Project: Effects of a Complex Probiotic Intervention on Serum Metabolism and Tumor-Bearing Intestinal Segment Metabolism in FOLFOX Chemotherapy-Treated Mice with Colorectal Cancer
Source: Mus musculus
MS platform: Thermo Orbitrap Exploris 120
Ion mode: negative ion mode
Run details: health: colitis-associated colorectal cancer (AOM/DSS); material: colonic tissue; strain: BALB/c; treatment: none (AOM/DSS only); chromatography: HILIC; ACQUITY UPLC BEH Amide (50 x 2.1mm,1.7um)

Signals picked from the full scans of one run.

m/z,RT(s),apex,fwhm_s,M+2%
489.276,12,1.1e6,2,-
227.990,12,5.3e5,2,-
563.279,13,1.1e6,2,-
215.001,13,9.4e5,10,-
350.124,13,9.3e5,2,-
257.968,13,7.8e5,2,-
473.281,13,5.4e5,3,-
378.155,13,3.1e5,2,-
479.282,14,1.1e6,2,-
437.176,14,5.3e5,3,-
349.001,14,2.6e5,3,-
513.308,15,1.0e6,3,-
393.170,15,1.0e6,2,-
410.160,15,8.9e5,3,-
421.201,15,8.3e5,3,-
424.176,15,7.5e5,3,-
188.001,15,5.4e5,3,-
250.144,15,3.4e5,2,-
149.009,15,1.0e6,3,-
283.136,15,9.7e5,3,-
535.271,15,6.7e5,3,-
398.103,15,3.4e5,5,-
217.017,16,1.1e6,3,-
685.538,16,1.1e6,4,-
240.058,16,1.0e6,3,-
257.138,16,9.9e5,4,-
224.026,16,9.4e5,3,-
241.055,16,9.3e5,3,-
687.554,16,8.6e5,4,-
225.024,16,8.5e5,3,-
537.287,16,6.9e5,4,-
373.043,16,6.1e5,3,-
447.062,16,4.8e5,3,-
233.154,16,4.1e5,2,-
299.025,16,3.6e5,3,-
392.032,16,2.6e5,3,-
233.012,17,5.8e5,3,-
122.975,17,5.2e5,4,-
221.154,17,2.4e5,5,-
96.959,17,2.1e5,6,-
239.996,17,4.0e5,4,-
308.118,19,9.9e5,4,-
300.121,19,7.2e5,4,-
790.539,19,9.1e5,5,-
317.248,19,8.9e5,6,-
291.231,19,8.5e5,3,-
311.285,19,6.3e5,4,-
279.028,19,5.0e5,6,-
483.258,21,1.1e6,5,-
401.208,21,1.0e6,5,-
647.441,21,1.0e6,3,-
623.442,21,9.2e5,3,-
409.234,21,8.1e5,5,-
423.219,21,7.8e5,5,-
425.208,21,7.3e5,3,-
487.289,21,4.5e5,8,-
455.263,21,3.0e5,7,-
265.216,21,2.9e5,3,-
256.996,21,1.1e6,4,-
252.062,21,7.4e5,4,-
441.266,21,6.3e5,3,-
419.281,21,2.3e5,3,-
377.209,22,7.0e5,5,-
507.439,22,6.9e5,3,-
253.233,22,6.5e5,3,-
466.243,22,6.0e5,3,-
496.289,22,5.5e5,3,-
174.019,22,5.4e5,5,-
767.518,22,5.3e5,9,-
239.201,22,5.3e5,4,-
575.442,22,4.0e5,3,-
98.024,23,9.4e5,34,-
112.955,23,9.2e5,3,-
353.209,23,8.6e5,5,-
206.045,23,7.7e5,4,-
364.254,23,5.9e5,5,-
223.169,23,5.6e5,4,-
160.024,23,5.3e5,3,-
451.088,23,5.3e5,3,-
793.538,23,4.5e5,9,-
287.944,23,4.1e5,3,-
213.185,23,3.5e5,3,-
496.245,23,8.4e5,13,-
197.154,23,8.3e5,5,-
371.242,23,8.2e5,3,-
532.253,23,8.1e5,2,-
401.290,23,7.4e5,3,-
171.056,23,6.5e5,3,-
185.154,23,5.9e5,3,-
423.274,23,5.4e5,3,-
510.269,23,5.3e5,5,-
148.040,23,5.0e5,11,-
95.952,23,4.6e5,3,-
351.193,23,4.1e5,4,-
162.055,23,4.1e5,5,-
137.010,23,4.0e5,13,-
522.261,23,2.9e5,5,-
520.245,24,1.1e6,13,-
322.245,24,1.1e6,3,-
203.045,24,9.1e5,3,-
91.055,24,8.7e5,3,-
251.103,24,6.8e5,2,-
498.260,24,6.1e5,13,-
785.529,24,6.1e5,3,-
741.508,24,5.6e5,7,-
312.002,24,5.5e5,3,-
176.035,24,5.3e5,3,-
484.256,24,4.9e5,5,-
881.515,24,3.9e5,3,-
857.514,24,3.7e5,3,-
811.546,24,3.7e5,5,-
768.522,24,2.0e5,6,-
502.292,24,1.7e5,9,-
471.250,25,1.1e6,2,-
269.211,25,1.0e6,4,-
482.201,25,9.3e5,3,-
832.493,25,8.4e5,2,-
733.500,25,8.3e5,2,-
369.264,25,7.6e5,2,-
759.514,25,5.9e5,3,-
855.499,25,4.8e5,4,-
169.123,25,4.1e5,3,-
254.053,25,3.5e5,5,-
277.180,25,2.5e5,3,-
195.138,25,2.4e5,3,-
359.221,25,1.1e6,3,-
437.265,25,4.2e5,2,-
248.972,25,3.0e5,17,-
208.985,26,7.0e5,4,-
347.024,26,6.2e5,2,-
447.250,26,5.4e5,3,-
167.107,26,4.3e5,2,-
335.097,26,3.3e5,2,-
329.017,26,2.8e5,4,-
530.323,26,2.4e5,9,-
204.029,26,2.3e5,5,-
257.986,26,1.5e5,5,-
136.991,26,1.3e5,11,-
209.045,26,1.2e5,11,-
111.008,27,1.0e6,5,-
421.235,27,6.9e5,3,-
243.196,27,6.3e5,3,-
97.040,27,5.4e5,10,-
85.029,27,5.1e5,7,-
409.108,27,3.9e5,7,-
255.011,27,3.6e5,5,-
221.081,27,3.4e5,2,-
311.222,27,3.2e5,4,-
417.871,27,1.9e5,5,-
210.982,27,1.7e5,5,-
179.038,27,1.7e5,11,-
112.015,27,1.6e5,9,-
270.985,27,1.2e5,4,-
277.122,27,1.1e6,3,-
273.064,27,7.5e5,3,-
641.329,27,3.8e5,3,-
76.970,27,2.0e5,9,-
144.957,27,1.1e5,4,-
254.033,27,1.1e5,3,-
185.012,28,1.1e6,3,-
267.195,28,6.7e5,5,-
134.894,28,5.1e5,9,-
180.841,28,4.7e5,2,-
178.843,28,4.5e5,2,-
448.245,28,3.6e5,17,-
270.945,28,3.1e5,3,-
615.313,28,2.9e5,3,-
272.943,28,2.8e5,3,-
119.016,28,2.7e5,9,-
155.107,28,2.7e5,4,-
536.238,28,2.6e5,3,-
520.265,28,2.4e5,3,-
517.290,28,2.4e5,3,-
173.118,28,2.0e5,3,-
161.913,28,1.9e5,6,-
117.954,28,1.4e5,4,-
279.028,28,1.4e5,9,-
194.990,28,1.3e5,7,-
499.264,28,1.2e5,4,-
462.261,28,1.1e5,3,-
337.014,28,1.1e5,3,-
116.972,28,1.0e5,4,-
494.248,29,4.1e5,3,-
265.180,29,4.1e5,4,-
173.019,29,3.7e5,3,-
424.062,29,3.3e5,3,-
360.253,29,2.9e5,3,-
478.282,29,2.0e5,8,-
561.253,29,1.7e5,4,-
326.186,29,1.6e5,10,-
176.983,29,1.5e5,4,-
114.934,29,1.4e5,11,-
137.996,29,1.3e5,3,-
166.983,29,1.1e5,4,-
254.960,29,1.1e5,3,-
126.905,29,1.1e5,4,-
129.092,29,8.9e5,3,-
172.957,29,8.7e5,7,-
209.948,29,8.4e5,4,-
217.002,29,7.8e5,12,-
215.164,29,7.1e5,3,-
154.947,29,6.9e5,7,-
207.952,29,5.0e5,7,-
395.255,29,4.4e5,3,-
277.082,29,4.2e5,3,-
101.980,29,3.6e5,7,-
313.237,29,2.6e5,6,-
243.898,29,2.4e5,5,-
101.060,29,2.0e5,3,-
236.991,29,1.9e5,6,-
223.926,29,1.6e5,5,-
219.977,29,1.4e5,7,-
196.993,29,1.3e5,5,-
262.954,29,1.2e5,3,-
95.980,29,9.3e4,3,-
416.229,30,5.0e5,3,-
381.240,30,4.6e5,3,-
199.133,30,1.6e5,5,-
353.233,31,8.6e5,3,-
83.025,31,6.6e5,21,-
118.992,31,1.1e5,5,-
202.025,31,1.1e5,5,-
599.282,31,8.8e5,3,-
625.297,31,5.0e5,3,-
541.227,31,4.5e5,3,-
312.253,31,1.5e5,3,-
486.976,31,1.2e5,3,-
135.945,31,8.1e4,5,-
135.029,32,1.1e6,3,-
239.016,32,9.4e5,3,-
214.995,32,9.0e5,3,-
664.271,32,8.3e5,3,-
254.990,32,6.9e5,3,-
132.074,32,6.5e5,15,-
226.959,32,5.8e5,3,-
251.999,32,5.1e5,4,-
271.006,32,5.0e5,4,-
216.944,32,4.9e5,3,-
198.933,32,4.9e5,3,-
438.952,32,4.8e5,3,-
181.011,32,4.6e5,3,-
955.518,32,4.2e5,3,-
422.978,32,3.9e5,3,-
562.934,32,3.8e5,3,-
262.983,32,3.7e5,3,-
168.954,32,3.6e5,3,-
157.011,32,3.2e5,3,-
930.531,32,2.8e5,3,-
688.270,32,2.7e5,3,-
196.985,32,2.6e5,4,-
546.960,32,2.5e5,3,-
973.525,32,2.3e5,3,-
951.542,32,2.0e5,3,-
123.975,32,1.9e5,29,-
159.029,32,1.6e5,9,-
348.956,32,1.5e5,3,-
278.957,32,1.5e5,3,-
395.045,32,1.4e5,3,-
171.027,32,1.2e5,3,-
498.973,33,4.3e5,3,-
482.999,33,4.0e5,3,-
729.914,33,3.5e5,3,-
455.315,33,2.4e5,5,-
366.967,33,2.0e5,3,-
332.982,33,1.8e5,3,-
275.007,33,1.7e5,3,-
311.936,33,1.7e5,3,-
295.962,33,1.4e5,3,-
350.993,33,1.3e5,3,-
503.947,33,8.8e4,3,-
501.947,33,1.1e6,3,-
296.007,33,7.8e5,3,-
485.973,33,7.0e5,3,-
217.970,33,6.4e5,4,-
187.133,33,5.1e5,3,-
207.050,33,4.6e5,5,-
517.921,33,4.6e5,3,-
713.940,33,4.4e5,3,-
159.965,33,3.9e5,5,-
273.981,33,3.9e5,5,-
281.024,33,2.2e5,3,-
697.965,33,2.2e5,3,-
315.253,33,1.5e5,6,-
74.024,33,1.1e5,7,-
248.079,34,1.0e6,3,-
115.076,34,1.0e6,3,-
156.066,34,5.1e5,14,-
713.256,34,1.7e5,3,-
243.008,34,1.6e5,7,-
174.023,34,1.5e5,7,-
241.046,34,1.1e5,13,-
113.024,35,9.7e5,3,-
137.986,35,3.8e5,6,-
874.594,35,3.5e5,3,-
879.587,35,3.1e5,3,-
241.071,35,1.7e5,3,-
496.272,35,9.8e4,5,-
147.011,35,9.4e5,11,-
379.247,35,8.7e5,5,-
998.593,35,8.2e5,2,-
888.573,35,7.0e5,3,-
869.565,35,6.5e5,3,-
855.583,35,6.4e5,3,-
442.243,35,5.1e5,3,-
996.577,35,3.2e5,3,-
166.025,35,2.5e5,3,-
236.104,35,2.2e5,6,-
185.117,35,1.5e5,5,-
175.072,35,1.2e5,3,-
417.320,35,9.3e4,6,-
896.634,36,9.7e5,3,-
101.024,36,7.5e5,9,-
209.031,36,7.4e5,3,-
96.512,36,7.2e5,2,-
760.525,36,6.9e5,3,-
85.837,36,6.4e5,2,-
867.548,36,3.6e5,3,-
811.518,36,3.6e5,3,-
145.086,36,3.0e5,3,-
86.061,36,2.8e5,3,-
106.041,36,2.3e5,21,-
173.118,36,2.2e5,3,-
829.569,36,2.2e5,6,-
936.523,36,2.1e5,3,-
142.050,36,1.7e5,14,-
525.259,36,1.7e5,7,-
126.019,36,1.1e5,13,-
125.950,36,9.0e4,11,-
479.276,37,1.1e6,28,-
80.391,37,8.3e5,3,-
477.260,37,7.8e5,7,-
828.611,37,7.7e5,3,-
523.244,37,7.6e5,7,-
83.058,37,6.8e5,3,-
744.492,37,6.8e5,3,-
83.281,37,6.4e5,3,-
938.541,37,6.2e5,3,-
854.583,37,5.9e5,3,-
939.570,37,5.9e5,3,-
93.509,37,5.5e5,3,-
83.394,37,5.5e5,3,-
732.495,37,5.1e5,3,-
282.062,37,5.1e5,4,-
734.509,37,4.8e5,3,-
940.558,37,4.5e5,3,-
301.103,37,4.5e5,3,-
970.562,37,4.0e5,3,-
406.192,37,3.9e5,3,-
239.057,37,3.7e5,7,-
304.077,37,3.6e5,3,-
499.244,37,3.4e5,9,-
501.261,37,2.8e5,7,-
912.521,37,2.7e5,3,-
112.004,37,2.7e5,41,-
862.557,37,2.4e5,3,-
809.504,37,2.0e5,3,-
260.033,37,1.7e5,9,-
175.035,37,1.7e5,5,-
162.055,37,1.7e5,11,-
201.149,37,1.6e5,6,-
166.014,37,1.4e5,29,-
502.292,37,1.4e5,6,-
451.245,37,1.3e5,11,-
124.040,37,1.2e5,32,-
113.035,37,1.2e5,9,-
794.573,37,1.0e6,5,-
708.495,37,7.0e5,3,-
847.578,37,6.4e5,5,-
913.554,37,6.1e5,3,-
285.062,37,5.0e5,7,-
165.055,37,4.1e5,3,-
93.621,37,3.8e5,3,-
242.056,37,3.6e5,6,-
955.567,37,3.4e5,5,-
972.577,37,3.3e5,3,-
785.503,37,3.2e5,3,-
832.600,37,3.1e5,3,-
928.551,37,3.1e5,3,38
93.845,37,2.7e5,3,-
541.255,37,2.7e5,14,-
896.524,37,2.4e5,3,-
87.838,37,2.3e5,3,-
145.050,37,2.3e5,4,-
87.614,37,2.0e5,3,-
527.275,37,1.9e5,5,-
93.733,37,1.9e5,3,-
80.503,37,1.6e5,3,-
221.154,37,1.6e5,15,-
492.271,37,1.5e5,8,-
801.580,37,1.3e5,4,-
133.991,37,1.3e5,15,-
210.016,37,1.2e5,7,-
393.227,37,1.0e5,4,-
221.066,37,9.9e4,32,-
802.595,38,9.0e5,5,-
760.489,38,7.0e5,3,-
166.050,38,6.6e5,4,-
694.479,38,6.2e5,3,-
85.171,38,6.2e5,3,-
233.117,38,5.0e5,3,-
